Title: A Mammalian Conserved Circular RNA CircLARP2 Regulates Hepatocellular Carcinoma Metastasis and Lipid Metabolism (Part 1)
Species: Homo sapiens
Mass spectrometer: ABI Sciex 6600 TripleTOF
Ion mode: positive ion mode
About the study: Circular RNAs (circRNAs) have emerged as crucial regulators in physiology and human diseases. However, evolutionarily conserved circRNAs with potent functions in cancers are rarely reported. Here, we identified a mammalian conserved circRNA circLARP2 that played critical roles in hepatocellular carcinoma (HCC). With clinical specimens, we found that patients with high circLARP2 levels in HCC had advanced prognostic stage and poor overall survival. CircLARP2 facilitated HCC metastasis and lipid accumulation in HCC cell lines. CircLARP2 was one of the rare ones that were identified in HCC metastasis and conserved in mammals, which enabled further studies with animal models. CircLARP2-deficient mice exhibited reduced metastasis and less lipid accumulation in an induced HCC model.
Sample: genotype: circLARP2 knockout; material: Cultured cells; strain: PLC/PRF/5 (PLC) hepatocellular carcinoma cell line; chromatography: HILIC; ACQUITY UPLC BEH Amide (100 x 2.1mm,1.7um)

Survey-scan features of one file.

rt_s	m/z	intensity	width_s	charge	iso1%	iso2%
135	373.059	6.7e3	9	1	24	17
135	211.118	5.8e3	10	-	-	-
135	379.067	2.6e3	9	1	25	-
135	307.111	2.2e3	11	-	-	-
135	747.568	2.1e3	8	-	-	-
136	270.314	1.3e4	4	-	-	-
136	272.295	9.8e3	4	1	21	-
136	652.409	5.6e3	9	1	37	-
136	372.309	4.4e3	16	1	31	-
137	200.236	1.3e4	4	1	12	-
137	334.293	9.1e3	5	1	13	-
137	217.105	2.1e3	14	-	-	-
137	816.585	7.6e3	5	1	55	-
138	568.336	2.5e3	25	1	37	-
138	725.550	2.4e3	26	1	46	-
138	158.059	2.3e3	15	-	-	-
139	242.283	1.2e4	4	1	18	-
139	818.599	9.5e3	5	1	52	-
139	222.096	4.1e3	7	1	14	-
140	766.571	1.7e4	6	1	43	-
140	832.582	1.5e4	5	1	51	-
140	244.263	1.0e4	4	1	18	-
140	820.611	4.2e3	6	1	48	-
140	524.366	3.2e3	24	-	-	-
140	814.569	2.6e3	6	1	50	-
140	854.561	2.3e3	4	1	47	61
140	794.600	1.2e4	6	1	42	28
140	834.595	1.0e4	5	1	44	-
140	258.107	5.8e3	10	1	18	-
140	828.541	4.1e3	5	1	54	-
140	126.065	3.7e3	8	-	-	-
140	764.552	3.6e3	5	1	54	-
140	830.559	3.5e3	5	1	45	-
141	804.551	5.7e3	5	1	58	-
141	836.608	3.9e3	6	1	53	27
141	774.539	3.3e3	4	1	57	-
141	385.272	3.1e3	8	-	-	-
141	776.556	2.7e3	7	1	53	-
142	768.583	1.2e4	6	1	47	-
142	770.599	1.1e4	7	1	45	-
142	748.525	1.0e4	5	1	53	-
142	235.119	5.0e3	11	1	23	-
142	812.609	5.0e3	6	1	53	-
142	750.537	4.7e3	7	1	40	-
142	214.252	2.4e3	4	-	-	-
142	229.537	2.2e3	4	-	-	-
142	742.570	9.0e3	5	1	51	-
142	814.625	6.2e3	5	1	50	29
142	696.432	3.5e3	9	1	38	-
142	778.530	3.2e3	5	-	-	-
142	800.608	3.1e3	6	1	61	-
142	364.257	2.8e3	6	-	-	-
142	607.504	2.2e3	5	1	59	-
143	780.550	1.7e4	7	1	47	-
143	824.552	3.6e3	7	1	47	46
144	772.582	1.9e4	5	1	52	-
144	716.555	1.8e4	5	1	51	-
145	790.533	2.6e3	4	-	-	-
145	304.176	2.3e3	15	-	-	-
145	649.515	2.2e3	6	1	53	-
145	756.550	1.4e4	5	1	45	-
145	774.593	1.1e4	5	1	41	-
145	798.538	7.3e3	14	1	41	22
145	282.189	6.0e3	6	1	15	-
145	523.354	4.9e3	23	-	-	-
145	764.516	3.4e3	6	1	63	-
145	796.523	3.3e3	10	1	42	-
145	758.215	2.9e3	6	1	55	16
145	627.529	2.7e3	9	1	48	-
145	623.497	2.6e3	5	1	40	-
145	625.516	2.5e3	10	1	57	-
145	767.535	2.0e3	8	-	-	-
146	731.536	1.6e4	7	-	-	-
146	690.537	5.7e3	6	1	48	-
146	186.220	3.9e3	5	-	-	-
146	206.153	2.1e3	4	-	-	-
146	740.458	2.0e3	9	1	47	-
147	735.559	9.1e3	6	1	17	-
147	752.514	3.5e3	5	-	-	-
148	303.172	1.1e4	26	-	-	-
148	770.507	7.2e3	7	1	49	-
148	720.549	6.3e3	7	1	37	-
148	740.515	3.5e3	8	-	-	-
148	126.066	2.0e3	6	-	-	-
149	728.516	6.0e3	5	1	44	-
149	745.554	5.1e3	4	-	-	-
149	726.501	4.4e3	5	1	56	-
149	742.530	3.2e3	6	1	48	-
149	369.346	2.8e3	3	-	-	-
149	702.539	2.6e3	9	-	-	-
149	729.519	2.4e3	7	-	-	-
149	522.353	1.5e4	23	-	-	-
149	603.531	7.5e3	6	1	51	16
149	692.517	4.8e3	3	1	44	-
149	402.395	3.5e3	4	-	-	-
149	205.086	3.5e3	32	-	-	-
150	575.500	5.5e3	6	1	43	-
150	402.389	3.8e3	4	-	-	-
151	577.515	5.5e3	7	1	34	10
151	700.484	2.9e3	4	1	46	-
